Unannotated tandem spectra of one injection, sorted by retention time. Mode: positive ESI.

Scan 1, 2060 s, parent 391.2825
# MZ|relative abundance
113.1033|0.318
148.9640|0.916
166.9680|0.223
261.0692|0.230
279.1041|1.000
373.3353|0.080

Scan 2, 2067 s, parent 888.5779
# MZ|relative abundance
455.3518|0.139
456.2953|0.214
591.4476|0.072
628.7065|0.095
685.5142|0.087
703.5869|1.000
799.6187|0.076
800.5164|0.409
801.5986|0.380
812.4353|0.095
814.5719|0.140
828.6534|0.133
829.5957|0.486
852.6685|0.133
856.7000|0.074
857.7444|0.355
870.5186|0.363
871.4813|0.150

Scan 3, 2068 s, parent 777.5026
# MZ|relative abundance
129.0544|0.042
155.0095|0.075
184.0722|0.344
185.0764|0.040
213.1618|0.037
227.1777|0.032
269.2247|0.061
283.2411|0.031
293.2246|0.157
311.2354|0.264
313.2722|1.000
385.2717|0.228
777.5052|0.078

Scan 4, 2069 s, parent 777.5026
# MZ|relative abundance
183.9883|0.053
269.2177|0.049
293.2957|0.143
311.2152|0.216
313.2803|0.695
314.1925|0.046
385.2797|0.530
449.2773|0.087
465.3007|0.117
503.5145|0.036
592.7356|0.087
623.5757|0.047
636.7820|0.037
717.6976|0.033
759.5530|1.000
760.7072|0.041

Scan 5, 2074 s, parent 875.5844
# MZ|relative abundance
552.4223|0.151
575.4949|0.148
597.4586|0.129
690.6874|1.000
755.5176|0.132
770.7073|0.245
776.4139|0.148
787.7244|0.161
788.5389|0.268
789.5953|0.261
790.6506|0.390
814.9988|0.130
815.6497|0.585
817.5914|0.125
830.7125|0.245
831.6031|0.138
857.5848|0.735
858.6450|0.212

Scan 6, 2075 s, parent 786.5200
# MZ|relative abundance
184.0172|0.290
265.2301|0.073
340.3685|0.079
350.2531|0.187
475.3996|0.189
476.2751|0.285
568.3126|0.245
601.5677|0.978
645.5724|0.256
650.0027|0.069
650.6355|0.135
651.6530|0.065
663.5562|0.089
726.5571|0.058
727.6287|0.081
730.3849|0.079
768.5725|1.000
769.5726|0.089

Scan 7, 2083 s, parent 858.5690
# MZ|relative abundance
109.1005|0.078
110.1266|0.043
120.9654|0.135
131.0857|0.045
184.0723|0.613
207.9968|1.000
262.1375|0.045
341.3026|0.049
487.2138|0.092
513.3736|0.042
651.5372|0.131
667.7795|0.045
673.5109|0.325
680.6135|0.042
770.5065|0.046
771.4830|0.522
796.3432|0.040
847.9111|0.051

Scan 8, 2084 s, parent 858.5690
# MZ|relative abundance
207.9273|0.073
651.5636|0.064
672.5002|0.043
673.6071|1.000
674.5090|0.041
771.4658|0.518
772.1410|0.042
800.5953|0.031
840.6436|0.170
858.5739|0.064

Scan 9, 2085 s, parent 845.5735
# MZ|relative abundance
120.9655|0.084
179.1067|0.049
184.0723|0.334
217.1578|0.164
219.1731|1.000
260.1626|0.075
339.2860|0.092
340.2904|0.059
346.1740|0.133
387.2803|0.060
459.2449|0.095
460.2490|0.111
461.2538|0.069
488.2154|0.045
505.2286|0.173
506.2334|0.391
507.2361|0.298
662.4857|0.071

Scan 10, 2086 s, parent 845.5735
# MZ|relative abundance
217.0693|0.153
219.0864|0.304
346.1138|0.192
459.2166|0.044
460.3248|0.035
461.3580|0.036
505.2848|0.083
506.2090|0.205
507.2744|0.184
509.3552|0.041
564.3139|1.000
576.3055|0.095
632.2523|0.636
660.6123|0.116
688.4102|0.106
782.5924|0.067
786.6027|0.035
827.6232|0.174

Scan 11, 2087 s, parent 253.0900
# MZ|relative abundance
125.1178|0.063
141.0880|0.040
147.1162|0.032
151.1439|0.053
168.9684|0.093
175.0854|0.042
177.1899|0.033
179.2239|0.036
193.0188|0.151
195.0483|0.590
197.2277|0.062
207.2367|0.096
210.1874|0.034
211.0570|0.599
217.2527|0.283
225.1521|0.034
235.1859|1.000
236.1375|0.048

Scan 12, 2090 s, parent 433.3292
# MZ|relative abundance
85.0915|0.462
99.0804|0.194
127.0510|0.823
141.0507|0.905
149.0168|0.083
166.9685|0.038
275.0366|1.000
289.0580|0.863
293.0805|0.546
307.1085|0.503
320.9475|0.033
322.9570|0.047
415.2539|0.040

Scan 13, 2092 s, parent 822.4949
# MZ|relative abundance
164.0060|0.069
184.0726|0.287
219.1735|0.142
241.1553|0.034
245.1502|0.029
270.1821|0.021
282.1454|0.033
325.1510|0.070
368.1568|0.273
370.1727|0.033
382.1727|0.055
386.1676|0.166
586.3229|0.357
601.3465|0.051
604.3333|0.153
765.4299|0.027
766.4370|0.071
822.5002|1.000

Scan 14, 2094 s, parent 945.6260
# MZ|relative abundance
362.1956|0.204
486.7521|0.091
524.3688|0.192
552.4076|0.160
591.8057|0.164
592.4180|0.306
658.8040|0.136
681.8016|0.108
685.4801|0.196
703.4600|0.099
714.5043|0.115
770.5886|1.000
833.5742|0.109
871.5199|0.099
885.7726|0.107
909.5795|0.124
927.7052|0.467
928.7926|0.116

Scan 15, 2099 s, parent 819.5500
# MZ|relative abundance
337.2661|0.252
338.3003|0.212
339.3413|0.244
340.3367|0.258
433.2784|0.457
459.2738|0.274
463.1748|0.070
481.2571|1.000
482.3034|0.075
483.3769|0.062
507.3269|0.132
602.4816|0.105
633.8127|0.101
634.6436|0.684
738.7120|0.068
756.4143|0.070
801.4758|0.438
802.6785|0.087

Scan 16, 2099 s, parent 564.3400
# MZ|relative abundance
219.1732|1.000
260.1631|0.303
346.1746|0.379

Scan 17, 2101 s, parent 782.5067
# MZ|relative abundance
184.0726|0.396
203.1420|0.039
219.1735|1.000
260.1635|0.458
303.1692|0.180
346.1751|0.155

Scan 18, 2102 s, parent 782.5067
# MZ|relative abundance
183.9968|0.075
219.0978|0.043
260.0845|0.375
303.1053|0.073
346.1085|0.427
564.3146|1.000
641.5656|0.036
723.6127|0.033
764.5670|0.038

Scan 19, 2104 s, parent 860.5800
# MZ|relative abundance
208.1455|0.038
475.1559|0.051
503.2927|0.055
504.3225|0.055
600.5519|0.043
653.6663|0.119
657.6880|0.059
675.6740|1.000
702.6293|0.041
762.6088|0.088
773.5720|0.427
784.6549|0.037
786.7661|0.063
800.7058|0.091
801.5941|0.092
824.7267|0.040
842.7386|0.268
843.6169|0.093

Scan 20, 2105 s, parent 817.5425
# MZ|relative abundance
99.0670|0.090
124.9989|0.096
184.0723|1.000
185.0765|0.173
195.0000|0.227
219.1694|0.119
302.3704|0.097
313.2745|0.139
319.0737|0.114
433.3284|0.119
469.8082|0.107
479.2110|0.110
481.2224|0.131
543.8453|0.090
593.9307|0.105
600.5069|0.316
685.0020|0.114
773.1946|0.122

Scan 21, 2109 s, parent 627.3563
# MZ|relative abundance
194.9614|0.365
203.1810|0.038
269.2961|0.041
341.2751|1.000
342.3236|0.078
395.3038|0.038
445.2358|0.045
551.5853|0.042
564.5496|0.092
567.3962|0.046
569.3915|0.060
571.3250|0.048
582.5751|0.053
591.4675|0.036
608.5663|0.043
609.5188|0.190
610.3583|0.071

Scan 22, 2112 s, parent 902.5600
# MZ|relative abundance
456.3737|0.106
470.5016|0.122
597.6215|0.171
603.6144|0.110
605.6830|0.108
618.2002|0.096
642.5417|0.127
717.7429|0.434
719.2350|0.109
782.5330|0.134
815.5452|0.567
816.5703|0.108
817.6722|1.000
842.7239|0.098
844.7557|0.102
870.8376|0.254
884.0983|0.151
884.7930|0.349

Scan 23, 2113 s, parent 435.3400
# MZ|relative abundance
95.0851|0.033
98.9839|1.000
109.1009|0.074
123.1165|0.039
149.0224|0.106
150.0256|0.092
151.0277|0.054
208.9515|0.063
210.9493|0.204
212.9455|0.034

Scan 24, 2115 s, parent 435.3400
# MZ|relative abundance
85.0836|0.439
127.0093|0.609
128.0186|0.489
141.0329|0.710
142.0957|0.529
143.0807|0.202
275.2129|0.285
276.1649|0.624
277.1383|0.559
289.0327|0.274
290.1163|0.665
291.1482|1.000
295.1883|0.303
309.2367|0.329
320.8430|0.196
322.9079|0.653
324.8532|0.189
417.2789|0.650

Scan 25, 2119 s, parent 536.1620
# MZ|relative abundance
147.0650|0.036
149.0442|0.595
167.0547|0.124
221.0834|0.124
223.0627|0.099
225.0420|0.044
239.0939|0.059
281.0500|0.719
299.0606|1.000
326.9640|0.065
341.0164|0.090
344.9750|0.260
359.0273|0.161
415.0350|0.400

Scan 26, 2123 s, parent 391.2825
# MZ|relative abundance
113.0581|0.347
148.9786|0.956
167.0083|0.193
261.0197|0.243
279.1229|1.000
373.2769|0.090

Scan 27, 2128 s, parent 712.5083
# MZ|relative abundance
155.0533|0.374
211.0163|0.193
319.3143|0.152
320.3158|0.160
375.3225|0.176
376.2917|0.239
393.3249|0.185
449.3881|0.159
450.4172|0.347
456.3771|0.186
558.5565|0.301
575.4780|0.177
576.5867|1.000
614.4382|0.279
649.7111|0.190
667.5756|0.198
694.4714|0.470
695.5443|0.178

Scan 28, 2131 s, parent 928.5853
# MZ|relative abundance
286.9890|1.000
287.9923|0.153
305.0000|0.044

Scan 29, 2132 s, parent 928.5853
# MZ|relative abundance
286.9784|0.452
287.9371|0.088
623.5138|1.000
624.1936|0.046
664.6277|0.081
883.6837|0.045
910.6334|0.041

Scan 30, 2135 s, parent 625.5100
# MZ|relative abundance
195.1466|0.166
212.1413|0.163
214.1392|0.152
225.2126|0.141
239.2626|0.140
297.3188|0.150
314.2370|1.000
315.2346|0.328
339.2835|0.277
341.2948|0.187
367.3974|0.204
368.3064|0.182
440.4153|0.295
562.5078|0.143
565.5207|0.142
580.4869|0.197
607.4908|0.574
608.3594|0.290

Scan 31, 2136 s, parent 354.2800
# MZ|relative abundance
103.0629|1.000
175.0496|0.721
309.2421|0.035
336.3834|0.082
337.2169|0.324

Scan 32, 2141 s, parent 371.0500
# MZ|relative abundance
128.9887|0.139
146.9867|0.084
194.9819|0.274
203.0288|0.031
241.1373|0.133
259.1256|0.364
269.0233|0.050
286.9849|0.033
294.9942|0.117
311.0229|0.091
313.0544|0.031
325.3414|0.059
326.3127|0.033
328.9922|1.000
330.0367|0.038
352.2766|0.040
353.0955|0.280
355.0872|0.356

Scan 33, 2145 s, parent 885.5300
# MZ|relative abundance
293.2092|0.036
313.3337|0.106
314.2792|0.037
367.2112|0.073
368.3463|0.047
369.2933|0.049
623.6017|0.140
624.5836|0.352
625.5686|1.000
700.6514|0.092
739.4215|0.031
767.5192|0.036
797.5784|0.031
798.5829|0.204
825.6702|0.044
827.6133|0.039
866.6465|0.039
867.6256|0.193

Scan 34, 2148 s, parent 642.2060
# MZ|relative abundance
149.0443|0.080
221.0839|0.052
223.0622|0.172
225.0410|0.060
237.0779|0.550
266.9983|0.036
281.0496|0.163
285.0082|0.356
299.0605|0.264
341.0160|0.129
355.0682|1.000
359.0269|0.201
429.0912|0.032

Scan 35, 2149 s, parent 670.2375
# MZ|relative abundance
206.9590|0.054
222.9781|0.144
281.0645|0.040
355.0322|1.000
369.1083|0.049
370.2065|0.033
371.0919|0.833
407.0767|0.066
429.0332|0.070
445.1033|0.437
463.2255|0.128
464.1838|0.042
571.4651|0.031
577.0941|0.109
593.0594|0.943
607.1738|0.213

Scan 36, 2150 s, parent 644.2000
# MZ|relative abundance
223.0099|0.089
225.0074|0.041
355.0536|0.144
356.0756|0.090
357.0589|0.258
371.0888|0.173
372.0877|0.128
373.0738|0.347
445.0547|0.076
446.1285|0.059
447.1152|0.230
579.0959|0.064
593.2218|0.031
594.4927|0.162
595.1879|1.000
609.1744|0.190

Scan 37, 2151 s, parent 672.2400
# MZ|relative abundance
206.9937|0.034
222.9759|0.098
224.0027|0.034
225.0100|0.054
355.0383|0.304
356.0553|0.232
357.0457|0.610
371.0500|0.320
372.0554|0.202
373.1093|0.505
445.1198|0.106
446.1656|0.105
447.0818|0.333
579.1373|0.100
595.0223|1.000
609.1176|0.226
654.2872|0.062
655.4545|0.045

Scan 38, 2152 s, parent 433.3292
# MZ|relative abundance
85.0921|0.286
99.0676|0.128
127.0464|0.579
141.0392|0.626
148.9494|0.136
275.0306|1.000
289.0746|0.945
293.1155|0.239
307.1543|0.266
320.8593|0.030
322.8801|0.036

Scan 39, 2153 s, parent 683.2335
# MZ|relative abundance
489.1048|0.196
490.8599|0.178
497.5767|0.290
498.4346|0.392
502.7176|0.208
601.7650|0.154
602.6475|0.203
606.6342|0.194
609.2882|0.229
619.6878|0.257
620.5387|0.310
624.5289|1.000
625.6232|0.207
637.4524|0.383
638.3632|0.941
647.0913|0.235
664.5997|0.281
665.5477|0.742

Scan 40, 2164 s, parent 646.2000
# MZ|relative abundance
225.0626|0.059
356.1896|0.069
357.0943|0.269
358.0264|0.132
359.0553|0.142
371.0725|0.067
372.2432|0.070
373.1758|0.245
374.1748|0.111
375.1132|0.186
447.1515|0.159
448.2275|0.095
449.1788|0.141
581.2128|0.061
596.3727|0.171
597.1654|1.000
611.3102|0.180
628.6059|0.065

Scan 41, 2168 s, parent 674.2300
# MZ|relative abundance
355.1205|0.167
356.1107|0.151
357.0543|0.484
358.0531|0.231
359.0252|0.329
372.1124|0.171
373.0594|0.368
374.1747|0.243
375.1060|0.312
447.1702|0.181
448.1315|0.124
449.1562|0.247
596.1957|0.157
597.1398|1.000
611.1992|0.303
655.6755|0.095
656.5121|0.170
657.4749|0.186

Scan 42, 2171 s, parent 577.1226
# MZ|relative abundance
135.0890|0.155
221.0366|0.249
237.2657|0.110
238.1969|0.171
239.2008|0.196
265.2316|0.288
267.2855|0.112
355.1288|0.234
415.1371|0.157
485.5260|0.094
489.0931|0.105
517.5757|0.169
519.6140|0.105
535.2995|0.129
558.5574|0.190
559.5338|1.000
560.5103|0.351
569.0466|0.139

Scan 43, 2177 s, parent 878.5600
# MZ|relative abundance
507.5614|0.138
573.5690|0.167
601.5858|0.127
608.2385|0.143
693.6174|0.966
706.6296|0.310
780.5680|0.159
791.5673|0.498
792.9071|0.191
797.7373|0.235
804.7500|0.127
815.8075|0.347
818.8109|0.155
819.7089|0.415
820.6970|1.000
821.8346|0.139
860.7238|0.609
861.6187|0.166

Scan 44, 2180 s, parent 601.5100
# MZ|relative abundance
203.1961|0.031
204.1642|0.037
270.2598|0.062
313.2679|0.549
314.2939|1.000
315.3040|0.593
538.4426|0.039
556.3875|0.031
583.5640|0.093
584.5637|0.046

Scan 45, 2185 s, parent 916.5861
# MZ|relative abundance
611.5834|0.032
623.5604|1.000
624.4366|0.041
656.5374|0.031
731.7406|0.091
795.6088|0.038
856.6298|0.104
898.5676|0.141
899.7198|0.032

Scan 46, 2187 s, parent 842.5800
# MZ|relative abundance
623.5272|0.130
624.5710|0.293
625.5541|1.000
657.5889|0.088
797.5759|0.035
824.6101|0.036

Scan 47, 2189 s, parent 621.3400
# MZ|relative abundance
161.0375|0.047
224.9933|0.168
229.0143|0.088
239.0033|0.153
281.0884|0.044
295.1547|0.034
337.1476|0.144
351.1730|0.033
415.1359|1.000
416.1584|0.049
433.1496|0.032
509.1486|0.066
565.2555|0.323
621.3400|0.996

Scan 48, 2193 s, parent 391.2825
# MZ|relative abundance
113.0486|0.300
148.9427|1.000
166.9763|0.215
260.9764|0.214
279.1184|0.947
373.2869|0.086

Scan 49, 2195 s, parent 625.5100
# MZ|relative abundance
130.9711|0.141
142.9830|0.150
156.9960|0.142
159.0338|0.136
171.0243|0.158
173.0827|0.136
183.0643|0.164
185.0515|0.153
199.0622|0.143
213.1017|0.160
239.1307|0.234
240.2156|0.155
313.2224|1.000
314.2300|0.993
315.1893|0.233
367.2928|0.190
368.2101|0.323
369.2790|0.161

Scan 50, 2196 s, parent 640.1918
# MZ|relative abundance
281.0104|1.000
283.2390|0.102
297.0026|0.975
298.9957|0.339
355.0942|0.550
371.1062|0.172
373.1040|0.175
455.4562|0.097
576.6404|0.158
577.4489|0.283
582.5750|0.103
583.3159|0.262
584.3177|0.108
593.9892|0.096
595.0350|0.915
621.6455|0.215
622.5812|0.284
623.8416|0.111

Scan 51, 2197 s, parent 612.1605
# MZ|relative abundance
100.1121|0.106
149.0442|0.214
221.0837|0.349
223.0793|0.136
239.0935|0.116
281.0507|0.174
283.0469|0.120
285.0084|0.291
286.0095|0.112
287.0046|0.244
299.0602|0.199
300.0623|0.097
301.0581|0.145
355.0685|0.532
356.0693|0.377
357.0660|1.000
402.9813|0.164
417.0331|0.102

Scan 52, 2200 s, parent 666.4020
# MZ|relative abundance
184.0721|0.030
223.0504|0.041
271.2050|0.065
279.1131|0.077
335.1756|0.088
433.1513|0.071
453.1199|0.083
509.1823|0.439
565.2452|0.117
621.3070|1.000

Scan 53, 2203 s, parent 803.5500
# MZ|relative abundance
134.1133|0.047
165.8467|0.051
184.0723|1.000
185.0767|0.109
219.1732|0.970
220.1764|0.673
221.1779|0.138
283.8111|0.054
372.1696|0.047
403.1308|0.048
494.9749|0.053
565.1634|0.066
751.4311|0.053

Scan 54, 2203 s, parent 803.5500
# MZ|relative abundance
184.0602|0.038
203.1285|0.063
204.1924|0.047
219.1408|1.000
220.1396|0.795
221.1530|0.183
561.3109|0.037
617.5457|0.033
618.5601|0.059
729.5731|0.050
730.4757|0.123
754.6246|0.049
785.0756|0.087
786.3633|0.741

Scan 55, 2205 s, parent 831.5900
# MZ|relative abundance
184.0722|0.156
195.0351|0.041
219.1733|1.000
220.1765|0.773
221.1797|0.163
283.0180|0.046

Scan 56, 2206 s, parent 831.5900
# MZ|relative abundance
184.0824|0.054
203.0732|0.086
204.0271|0.077
219.1114|1.000
220.1173|0.740
221.1012|0.170
637.4698|0.076
645.6270|0.030
646.5684|0.113
659.6192|0.044
771.4918|0.054
786.5934|0.037
812.7620|0.049
813.6233|0.141

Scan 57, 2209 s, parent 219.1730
# MZ|relative abundance
109.0917|0.039
116.1499|0.059
120.9943|0.179
123.0918|0.116
133.1023|0.033
145.1783|0.424
149.1245|0.170
155.0410|0.062
158.1719|0.042
158.9632|0.230
161.2048|0.107
163.1278|0.618
177.9518|0.343
186.8930|0.145
201.1985|1.000
202.0613|0.268
203.1089|0.624

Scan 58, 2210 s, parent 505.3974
# MZ|relative abundance
269.1775|0.093
281.1417|0.135
282.1273|0.085
283.0913|0.219
404.3986|0.100
426.4807|0.083
442.2251|0.181
445.3322|0.136
447.3354|0.116
448.5397|0.077
459.4890|0.122
460.3619|0.792
461.3053|0.108
469.4744|0.146
486.7755|0.090
487.4587|1.000
488.4948|0.293
489.1818|0.161

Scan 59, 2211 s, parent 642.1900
# MZ|relative abundance
281.1070|0.360
282.1028|0.156
283.0569|0.456
297.1302|0.373
298.1591|0.353
299.1298|0.616
301.1398|0.165
355.1391|0.696
357.1937|0.554
371.1506|0.501
445.1659|0.227
561.4311|0.162
578.7817|0.247
579.6025|0.161
593.1413|1.000
596.9924|0.908
623.6163|0.297
624.5712|0.483

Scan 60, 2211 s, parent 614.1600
# MZ|relative abundance
281.0722|0.178
283.0225|0.202
297.1560|0.212
298.2150|0.070
299.0354|0.254
354.9725|0.128
356.1173|0.069
357.0957|0.284
358.1003|0.110
359.0830|0.079
415.2678|0.076
533.3566|0.134
551.4973|0.179
554.2699|0.077
569.4257|0.120
595.5914|0.126
596.5966|0.495
597.1977|1.000

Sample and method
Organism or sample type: Mus musculus
Acquired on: LTQ Orbitrap Velos
This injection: time: 4 days; material: lung; method: lipidomics LC-MS/MS positive mode, LTQ Orbitrap Velos
Title: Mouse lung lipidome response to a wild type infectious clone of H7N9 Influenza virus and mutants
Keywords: omics, lipidomics, H7N9
